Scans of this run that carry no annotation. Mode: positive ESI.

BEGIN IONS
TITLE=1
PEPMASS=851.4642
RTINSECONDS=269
851.4591 999
849.4336 88
455.2029 82
848.5039 80
849.3804 80
245.0704 70
519.2908 67
849.4707 65
167.1073 62
847.9311 62
682.2123 59
271.1547 58
743.2025 56
507.2741 54
239.1699 52
495.2471 52
101.0622 51
665.2499 49
265.1371 48
276.9612 48
462.2057 48
519.3355 48
553.2512 48
589.0755 48
729.1115 48
184.0842 46
347.7364 46
440.2488 46
838.9286 46
293.1663 45
175.0769 43
279.1529 43
348.2665 43
451.2741 43
564.3071 43
611.1441 43
END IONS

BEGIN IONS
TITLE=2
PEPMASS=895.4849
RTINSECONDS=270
895.4842 999
893.4633 92
893.5178 85
893.5684 78
891.4360 58
581.2822 56
583.3203 55
892.5021 47
413.2562 45
137.0244 43
199.1346 42
746.8596 42
215.1284 41
491.2878 40
234.0922 38
393.0342 38
431.7230 37
893.3601 37
627.2897 36
495.2404 34
751.5299 34
133.0868 33
271.1055 33
375.1419 33
576.3181 33
580.3836 33
674.7526 33
506.2740 32
517.1387 32
548.2458 32
104.1041 30
159.0952 30
310.1826 30
891.5306 30
157.1040 29
184.0697 29
END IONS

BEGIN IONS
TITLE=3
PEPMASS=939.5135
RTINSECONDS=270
939.5103 999
936.4999 64
937.5399 53
439.2338 53
215.1271 38
935.4852 33
918.5341 32
935.5588 29
219.1351 28
655.4518 27
752.4209 27
285.0841 26
426.2786 24
511.3217 24
289.1136 23
373.1704 23
708.3635 23
936.5546 23
133.0843 23
493.2555 23
937.4700 23
433.2520 22
588.2704 22
249.1514 21
375.1902 21
397.1342 21
550.3013 21
556.2420 21
173.1196 20
506.5907 20
542.3134 20
550.3405 20
245.1239 20
245.2253 20
334.1682 20
469.2113 20
END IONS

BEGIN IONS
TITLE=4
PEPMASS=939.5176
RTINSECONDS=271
939.5137 999
215.1251 87
937.5043 72
937.5656 69
439.2272 67
935.5627 56
936.5452 40
936.4669 39
467.1591 28
589.3251 28
189.0913 27
585.3123 27
245.0638 25
525.3195 25
640.8228 25
936.5922 25
209.0487 25
330.1678 25
515.2922 25
804.7253 25
862.4353 25
935.4688 25
506.3749 24
517.2871 24
751.3484 24
935.5029 24
184.0716 23
523.2073 23
636.1984 23
906.8358 23
190.0925 22
331.1261 22
547.3600 22
587.8084 22
590.2235 22
668.3190 22
END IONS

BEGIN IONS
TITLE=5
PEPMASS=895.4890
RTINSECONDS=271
895.4898 999
893.4675 105
891.5136 80
892.5009 49
177.0542 46
167.1419 43
197.0503 43
354.6656 43
453.2571 43
479.2688 41
509.2059 41
371.1396 39
574.2310 39
137.0610 38
301.0932 38
481.2932 38
515.2776 38
545.1915 37
672.3107 37
893.5588 37
336.1634 35
465.3006 35
543.2982 35
703.7811 35
171.0457 34
283.1479 34
287.0703 34
477.2450 34
879.4953 34
235.1316 32
342.1615 32
385.1781 32
581.3099 32
175.0417 31
443.1823 31
542.8182 31
END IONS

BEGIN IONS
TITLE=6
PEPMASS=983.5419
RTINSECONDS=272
983.5384 999
981.5721 67
981.4946 58
979.5611 34
979.5103 33
215.1280 30
656.3318 27
567.2983 26
205.0856 24
795.4266 24
980.5327 24
686.2680 24
529.3372 23
283.0823 23
445.2588 21
510.2048 21
305.0809 20
383.0913 20
410.2261 20
277.0928 19
474.1274 19
736.6856 19
910.8326 19
260.1569 19
479.3148 19
541.3123 19
279.1024 18
515.2048 18
965.3441 18
227.1323 18
509.2723 18
824.3745 18
617.6415 17
639.3807 17
665.1334 17
796.4431 17
END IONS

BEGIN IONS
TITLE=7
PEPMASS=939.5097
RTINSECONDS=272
939.5172 999
935.4888 69
215.1256 61
935.4007 61
937.5830 49
429.2227 45
451.2310 45
937.5042 42
553.2060 38
929.3051 37
501.3388 35
529.3463 35
539.2791 35
927.5534 35
207.1408 35
239.0822 35
269.1454 35
524.1734 34
759.3252 34
935.5672 34
626.3605 33
503.3023 29
521.2747 29
245.1359 28
367.1147 28
760.7826 28
265.1074 27
339.2231 27
437.2923 27
492.1961 27
555.2435 27
936.5563 27
294.1462 26
391.2100 26
487.1749 26
634.7545 26
END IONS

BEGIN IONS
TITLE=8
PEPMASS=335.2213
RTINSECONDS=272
335.2195 999
333.2065 93
333.1645 45
138.0678 35
179.1062 32
187.1281 31
295.1357 27
299.0842 25
245.0760 25
264.1143 25
201.1093 23
262.1255 23
263.0958 22
290.1831 22
301.2002 22
320.6697 22
233.1141 22
315.2231 22
263.0693 21
273.2102 21
289.1529 21
155.1471 20
141.0692 20
232.1036 20
292.9906 20
306.1122 20
185.1006 19
181.0844 18
193.0387 18
174.1271 18
209.1156 18
231.0902 18
292.1638 18
181.0076 17
207.1424 17
228.1161 17
END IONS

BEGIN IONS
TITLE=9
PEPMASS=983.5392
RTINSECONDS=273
983.5379 999
979.5919 72
980.5197 50
215.1318 39
981.5911 38
980.5898 35
184.0739 30
521.2574 30
537.2959 29
259.1534 28
795.4574 27
519.2062 26
530.1852 26
641.3786 26
209.1466 25
539.2268 23
470.2017 22
615.2756 22
707.1809 22
171.1089 21
373.2740 21
620.3700 21
309.2040 20
688.3209 20
695.2678 20
299.1197 19
508.2977 19
117.0905 18
133.0825 18
192.1144 18
458.0958 18
529.8008 18
533.1953 18
550.7829 18
688.6660 18
813.9144 18
END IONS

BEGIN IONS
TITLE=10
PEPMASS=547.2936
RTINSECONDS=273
547.2903 999
215.1266 340
545.3422 179
544.2888 158
545.2994 149
189.1093 123
544.7914 98
171.1007 79
527.3005 79
216.1261 75
239.1474 61
535.2822 60
177.1148 51
449.2458 49
99.0449 48
303.1705 48
451.2489 48
442.2424 47
399.2432 43
241.1114 43
538.8281 43
307.2034 42
371.1604 42
139.0790 41
157.1235 41
389.2027 41
197.1205 40
263.1611 40
387.1905 40
191.0604 39
317.1787 39
321.1961 39
420.2351 39
429.8673 39
477.2279 39
101.0555 36
END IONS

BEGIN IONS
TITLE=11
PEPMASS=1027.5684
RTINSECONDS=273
1027.5663 999
1023.6031 59
1025.6116 56
1024.6208 43
1025.5265 43
215.1219 30
1023.5339 28
391.1636 21
409.2121 21
393.1925 21
965.5949 21
901.4783 20
983.8391 20
494.2376 20
523.2855 20
547.7353 20
518.1722 19
839.4619 19
135.0804 18
231.0931 18
389.1978 18
595.3107 17
957.3626 17
652.5786 17
366.1944 16
641.3909 16
992.3867 16
195.0605 15
259.2659 15
495.2758 15
1024.5278 15
287.1112 15
504.3379 15
518.2638 15
521.1683 15
521.3416 15
END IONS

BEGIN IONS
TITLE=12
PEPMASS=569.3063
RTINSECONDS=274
569.3046 999
567.3241 228
215.1266 215
566.2952 165
567.2877 151
189.1135 121
566.8063 118
133.0894 81
566.3778 78
391.2241 55
125.0965 53
557.8044 50
251.1248 48
549.3261 47
549.7952 45
89.0575 45
484.2867 43
551.3209 42
177.0591 42
481.2693 42
216.1313 41
199.1338 40
498.2207 37
295.1487 36
464.2561 36
531.3049 36
133.0659 35
197.1113 34
411.2618 34
420.2287 33
523.2740 32
490.2589 31
177.1127 31
305.1640 31
507.2924 31
153.1236 30
END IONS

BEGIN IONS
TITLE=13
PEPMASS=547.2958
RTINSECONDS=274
547.2916 999
215.1271 659
545.2872 544
545.3435 412
544.2844 365
544.7888 198
125.0972 181
257.1442 150
518.2932 146
133.0794 140
199.1347 140
89.0591 132
189.1127 130
197.1184 119
259.1535 119
411.2667 119
145.0870 109
442.7561 107
217.1392 105
216.1355 103
442.2563 93
235.1326 91
276.1612 91
519.2814 91
527.2974 89
545.0442 89
259.2155 84
371.2484 82
84.0928 80
293.2255 80
323.2657 80
355.2163 80
538.3173 80
101.0607 78
281.0663 78
472.2802 78
END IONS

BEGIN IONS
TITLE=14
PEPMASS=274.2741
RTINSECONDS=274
274.2720 999
88.0761 130
245.1274 125
107.0837 85
215.1254 85
210.0580 82
163.0433 77
83.0829 75
199.1441 75
272.1781 75
177.1269 72
106.0828 70
187.0792 70
170.0606 67
256.2669 67
91.0564 65
93.0694 62
255.1922 55
153.0154 52
219.1350 52
229.0757 52
125.0905 50
193.0994 50
230.2498 50
187.1049 47
202.0385 42
256.9088 40
END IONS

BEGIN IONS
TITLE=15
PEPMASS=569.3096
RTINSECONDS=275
569.3053 999
215.1288 794
566.2949 260
566.7940 189
567.3127 184
566.3849 128
259.1517 118
177.1139 77
89.0602 65
225.1155 63
567.3706 63
209.1285 57
550.3304 55
567.7857 55
134.0903 54
566.8474 54
177.0661 52
205.0162 52
107.0916 51
259.2022 51
347.2059 51
153.0948 50
199.1329 50
328.2021 50
333.2070 50
412.2520 50
143.1061 49
227.1292 49
357.2131 49
209.1620 48
317.1882 48
335.1776 48
122.0658 46
133.0879 46
141.0735 46
283.1506 46
END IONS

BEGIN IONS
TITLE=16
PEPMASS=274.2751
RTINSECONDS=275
274.2750 999
143.0905 79
216.9974 57
207.1391 53
256.2649 52
106.0867 50
184.0728 47
102.0981 46
256.1179 43
107.0865 37
163.1489 37
170.1083 37
138.0948 35
257.2660 35
149.1260 32
209.1025 32
166.0733 31
206.0811 29
214.1857 29
189.0492 26
END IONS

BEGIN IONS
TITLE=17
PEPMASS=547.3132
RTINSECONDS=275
545.3397 999
545.2993 790
215.1242 728
171.1032 419
544.3329 410
216.1315 388
133.0873 353
544.2859 327
189.1120 301
259.1554 292
197.1181 275
527.2800 236
169.1203 231
303.1747 227
339.2546 227
177.1111 218
267.1611 214
371.2404 214
409.8928 214
127.0779 209
199.1384 209
221.1468 205
544.8143 201
545.7977 192
375.2214 188
453.2775 188
544.7902 183
291.2012 179
115.0758 175
225.1273 175
434.7094 175
529.8221 175
207.0504 170
309.1689 170
233.1023 166
333.1662 166
END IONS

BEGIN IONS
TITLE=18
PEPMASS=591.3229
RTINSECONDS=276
591.3160 999
215.1301 611
589.3162 258
588.3065 251
189.1127 194
588.8130 151
589.3720 151
391.2304 92
245.1397 79
580.3278 70
573.3260 67
360.2138 65
301.1623 58
141.0878 54
197.1231 53
348.2111 53
571.8201 53
109.0630 52
499.7143 50
323.1741 49
496.7738 49
571.3083 49
277.1611 48
567.3524 48
121.0778 47
259.1573 47
267.1547 45
407.1886 45
432.2287 45
486.2638 44
406.2105 42
527.8077 42
201.1468 41
221.1418 41
241.1423 41
389.2261 41
END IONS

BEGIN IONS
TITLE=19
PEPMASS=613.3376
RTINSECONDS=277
613.3321 999
215.1295 545
610.3236 316
611.3366 278
610.8324 265
611.2884 106
189.1125 103
593.3231 103
125.0927 85
303.1839 75
391.2304 74
216.1284 65
177.1129 65
121.0762 62
101.0650 54
133.0837 54
199.1293 54
365.2202 51
611.8207 51
602.3464 50
185.1182 46
191.1154 46
334.6833 46
283.1642 43
259.1542 41
151.1126 40
231.0570 39
253.1353 39
309.1594 38
479.2874 38
597.3634 37
610.2740 36
409.2638 36
518.2004 36
97.1023 35
263.1586 35
END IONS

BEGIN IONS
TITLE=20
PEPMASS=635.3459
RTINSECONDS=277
635.3415 999
215.1274 342
632.3342 245
633.3547 176
632.8403 107
197.1138 80
89.0608 76
633.2831 67
259.1497 61
615.3640 60
189.1120 57
134.0917 55
227.1273 51
121.0676 45
245.1375 44
618.3522 43
303.1681 42
617.3982 40
217.1310 38
475.2765 37
599.3372 37
216.1372 37
615.3223 37
251.0864 36
433.2190 35
433.2676 35
542.1870 35
347.2231 34
464.2622 34
625.3480 34
631.8511 34
317.1731 33
321.2026 33
321.2399 33
255.1701 32
373.2310 32
END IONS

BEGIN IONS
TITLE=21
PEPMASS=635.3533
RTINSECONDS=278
215.1279 999
633.3542 719
632.8449 555
632.3477 399
133.0828 266
259.1503 231
615.3517 214
631.8605 200
633.4354 185
245.1329 183
107.0876 180
101.0592 166
388.2516 158
631.3411 151
125.0950 146
171.0954 144
614.3773 144
227.1270 141
387.2462 139
299.1821 134
461.2508 134
303.1810 132
623.3400 127
571.3229 124
616.3488 124
624.8815 117
269.1334 114
207.1013 112
440.2306 107
508.7992 107
615.8590 107
121.0732 105
153.1227 105
369.2278 105
417.2622 105
235.1292 102
END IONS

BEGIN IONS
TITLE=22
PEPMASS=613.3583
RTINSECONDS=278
215.1290 999
611.3264 501
216.1321 298
610.3390 251
227.1334 150
121.0762 140
133.0916 133
610.8525 122
268.1670 107
181.0493 99
584.3260 99
245.1378 97
294.1795 97
582.8395 97
289.1142 94
519.8217 94
171.1027 92
611.8007 88
99.0795 86
595.3400 86
478.2912 84
139.1102 82
303.1798 82
268.0717 80
391.2253 79
107.0654 77
131.0743 75
251.0867 75
137.0607 73
265.1555 73
200.1315 71
295.1800 71
309.1463 71
596.3795 71
208.1242 69
273.2025 69
END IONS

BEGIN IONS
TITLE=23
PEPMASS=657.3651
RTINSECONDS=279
657.3553 999
215.1290 540
655.3622 245
654.8691 233
654.3473 180
216.1328 112
655.8613 88
171.1451 86
133.0900 84
139.1155 84
655.2617 78
124.0840 69
359.1378 67
121.0736 66
646.3628 66
295.1487 65
467.1619 64
540.2997 60
623.3004 57
189.1082 55
333.1620 55
347.1800 55
499.2700 55
654.7950 53
165.1267 51
395.2057 51
309.1433 48
83.0859 47
215.0887 47
259.1543 47
361.1564 47
365.1850 47
421.1736 47
523.3118 46
331.1559 44
337.1087 44
END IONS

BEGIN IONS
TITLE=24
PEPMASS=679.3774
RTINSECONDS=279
215.1269 999
677.3802 620
676.3551 420
676.8727 340
245.1330 169
303.1799 159
216.1298 142
184.0727 139
125.0979 134
419.2953 132
285.1737 129
660.4166 125
365.2096 120
115.0857 117
227.1317 117
229.0771 117
99.0391 112
369.2070 112
433.2571 112
605.8214 110
677.8364 110
143.1059 105
654.4362 105
360.7039 103
475.2082 100
335.2156 95
363.2288 95
481.7837 95
133.0868 93
347.2180 93
675.4505 93
379.2282 88
405.1566 88
501.2777 88
520.2842 88
199.1545 86
END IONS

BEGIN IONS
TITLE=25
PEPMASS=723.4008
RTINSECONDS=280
723.3917 999
215.1274 829
721.4228 526
720.9039 441
720.4427 251
259.1571 238
721.3668 206
705.4149 193
125.0954 189
197.0452 189
613.3333 147
171.1386 137
199.1310 137
538.1963 127
149.0908 121
182.0673 121
258.1829 121
377.1461 121
425.2142 121
459.7676 121
155.0994 118
184.0752 118
312.7221 118
571.3161 118
719.4086 118
304.1838 114
721.2230 114
180.9860 111
303.1859 111
721.8964 111
593.2885 108
167.1034 104
197.1181 104
335.2289 104
486.1942 104
261.1816 101
END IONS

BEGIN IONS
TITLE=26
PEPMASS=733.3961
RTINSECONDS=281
733.4028 999
215.1269 563
730.4400 551
730.9122 551
731.4301 533
730.3965 351
731.3864 336
335.2244 256
375.2215 209
729.9004 168
306.1551 159
89.0584 150
217.1218 144
347.1859 139
433.2520 136
185.0817 133
628.3834 130
216.1303 127
402.2401 127
437.2528 127
616.3159 121
278.1645 118
205.1261 115
261.1003 112
243.0722 106
471.2704 106
730.8209 106
228.1452 103
433.2010 100
566.8141 100
423.2922 97
437.2174 97
564.7912 97
648.3961 97
199.1417 94
389.2372 94
END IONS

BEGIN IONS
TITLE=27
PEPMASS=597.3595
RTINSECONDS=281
597.3588 999
595.3442 515
594.3326 160
199.1370 129
215.1291 115
594.3792 110
201.1131 109
177.1164 105
439.2348 90
295.2235 87
307.1945 78
253.1487 76
437.2264 73
561.3854 73
301.1774 70
263.0806 67
302.1479 67
335.2142 67
538.0839 67
593.3485 67
559.2787 64
134.0853 62
241.1516 57
494.2547 57
577.3267 57
590.4127 56
369.1984 54
407.1876 54
522.2667 54
579.3201 54
581.2847 54
245.1311 53
326.1849 53
520.2698 53
227.0877 51
433.2249 51
END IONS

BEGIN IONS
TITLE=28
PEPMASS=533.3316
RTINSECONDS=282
531.2944 999
373.2213 850
387.2363 618
515.3152 439
518.3216 408
497.3120 387
184.0706 337
245.1350 276
335.1848 257
530.3389 243
359.2471 237
355.2184 221
189.1133 207
516.3301 204
215.1198 201
345.2294 196
227.1338 188
374.2239 182
517.3242 177
228.1370 174
369.2365 174
223.1321 163
259.1740 163
125.0955 160
513.3539 157
213.1125 152
393.2190 152
183.1177 146
530.7949 146
191.0986 141
207.1317 135
357.2351 135
149.0976 132
498.3143 132
319.1998 130
265.1326 124
END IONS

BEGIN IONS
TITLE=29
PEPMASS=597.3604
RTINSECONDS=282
597.3585 999
595.3433 449
595.2983 214
199.1351 130
444.3230 84
146.1001 80
560.3707 80
359.2264 74
561.3599 72
393.2117 71
441.2497 71
161.0965 67
215.1265 67
310.6820 67
263.0795 66
337.2344 64
133.0871 62
335.2168 62
469.1645 62
595.4125 62
125.0583 61
125.0947 61
124.0482 59
239.1630 59
259.1472 59
350.1611 59
542.3531 59
269.1347 57
273.1691 57
132.0130 56
215.0545 54
288.2842 54
227.1246 53
258.1533 53
288.1067 53
537.3349 53
END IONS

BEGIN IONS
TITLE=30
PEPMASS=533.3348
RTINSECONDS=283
531.2908 999
373.2224 640
531.3320 640
515.3215 630
387.2377 560
227.1321 453
516.3233 439
518.3340 411
335.1883 383
125.0974 378
530.2835 299
189.1168 290
404.1147 290
359.2433 285
388.2393 280
517.3052 266
217.1402 261
356.2225 261
119.0846 252
184.0757 248
355.1996 238
374.2289 238
199.1330 233
345.2433 233
497.3125 233
307.1577 224
333.2246 224
249.1092 219
337.1620 215
347.1856 201
179.1097 196
369.2239 196
151.0730 191
393.2133 191
191.1069 187
231.1168 187
END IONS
